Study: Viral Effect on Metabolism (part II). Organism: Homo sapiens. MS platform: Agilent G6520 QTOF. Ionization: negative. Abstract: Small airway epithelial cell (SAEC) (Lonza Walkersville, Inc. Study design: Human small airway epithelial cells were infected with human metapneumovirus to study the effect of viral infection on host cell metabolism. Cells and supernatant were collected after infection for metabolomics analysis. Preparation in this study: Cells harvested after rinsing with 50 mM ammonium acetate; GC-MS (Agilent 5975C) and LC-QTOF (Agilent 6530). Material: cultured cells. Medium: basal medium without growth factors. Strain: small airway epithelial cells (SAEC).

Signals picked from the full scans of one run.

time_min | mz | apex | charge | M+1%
33.70 | 461.286 | 1.1e3 | - | -
33.71 | 271.021 | 1.8e3 | - | -
33.73 | 237.089 | 1.1e3 | - | -
33.78 | 263.103 | 1.1e3 | - | -
33.81 | 307.013 | 1.7e3 | 1 | 25
33.81 | 196.994 | 1.5e3 | - | -
33.83 | 325.184 | 1.6e3 | - | -
33.85 | 263.041 | 2.5e3 | - | -
33.85 | 248.053 | 2.0e3 | - | -
33.86 | 287.046 | 1.1e3 | - | -
33.88 | 178.985 | 1.0e3 | - | -
33.90 | 196.997 | 1.4e3 | - | -
33.93 | 271.020 | 1.9e3 | - | -
33.93 | 344.994 | 1.4e3 | - | -
33.93 | 244.987 | 1.1e3 | - | -
33.95 | 312.988 | 1.6e3 | - | -
33.95 | 448.263 | 1.4e3 | - | -
33.95 | 352.091 | 1.0e3 | - | -
33.98 | 156.948 | 1.2e3 | - | -
33.98 | 237.089 | 1.0e3 | - | -
34.01 | 248.052 | 2.0e3 | - | -
34.03 | 196.996 | 1.4e3 | - | -
34.05 | 383.119 | 1.1e3 | - | -
34.06 | 134.973 | 1.0e3 | - | -
34.08 | 473.282 | 1.0e3 | - | -
34.11 | 956.976 | 2.3e3 | - | -
34.11 | 337.235 | 2.1e3 | - | -
34.11 | 984.998 | 1.9e3 | - | -
34.11 | 530.965 | 1.1e3 | - | -
34.11 | 255.377 | 1.0e3 | - | -
34.13 | 352.087 | 1.1e3 | - | -
34.15 | 461.294 | 1.1e3 | - | -
34.18 | 287.102 | 1.2e3 | - | -
34.18 | 347.012 | 1.1e3 | - | -
34.20 | 271.022 | 2.0e3 | - | -
34.20 | 352.037 | 1.9e3 | - | -
34.21 | 419.238 | 1.1e3 | - | -
34.21 | 254.023 | 1.0e3 | - | -
34.23 | 291.103 | 2.0e3 | - | -
34.25 | 311.168 | 1.3e3 | - | -
34.26 | 156.952 | 1.4e3 | - | -
34.28 | 312.986 | 1.4e3 | - | -
34.28 | 287.098 | 1.3e3 | - | -
34.30 | 372.111 | 1.1e3 | - | -
34.30 | 459.309 | 1.1e3 | - | -
34.35 | 194.985 | 1.3e3 | - | -
34.36 | 276.051 | 1.2e3 | - | -
34.40 | 344.987 | 1.5e3 | - | -
34.41 | 235.045 | 1.1e3 | - | -
34.45 | 197.000 | 1.3e3 | - | -
34.45 | 312.991 | 1.3e3 | - | -
34.46 | 248.052 | 2.1e3 | - | -
34.46 | 262.073 | 2.0e3 | - | -
34.50 | 352.037 | 2.1e3 | - | -
34.50 | 383.116 | 1.1e3 | - | -
34.55 | 244.986 | 1.1e3 | - | -
34.55 | 261.125 | 1.0e3 | - | -
34.58 | 344.993 | 1.4e3 | - | -
34.61 | 248.054 | 1.5e3 | - | -
34.61 | 407.280 | 1.3e3 | - | -
34.61 | 188.940 | 1.2e3 | - | -
34.63 | 365.263 | 1.3e3 | - | -
34.66 | 263.043 | 2.8e3 | - | -
34.68 | 210.923 | 1.1e3 | - | -
34.70 | 312.986 | 1.4e3 | - | -
34.71 | 119.136 | 1.3e3 | - | -
34.71 | 443.085 | 1.0e3 | - | -
34.73 | 248.049 | 1.9e3 | - | -
34.73 | 388.132 | 1.1e3 | - | -
34.86 | 263.046 | 2.2e3 | - | -
34.86 | 235.045 | 1.2e3 | - | -
34.88 | 347.087 | 1.0e3 | - | -
34.91 | 257.048 | 1.1e3 | - | -
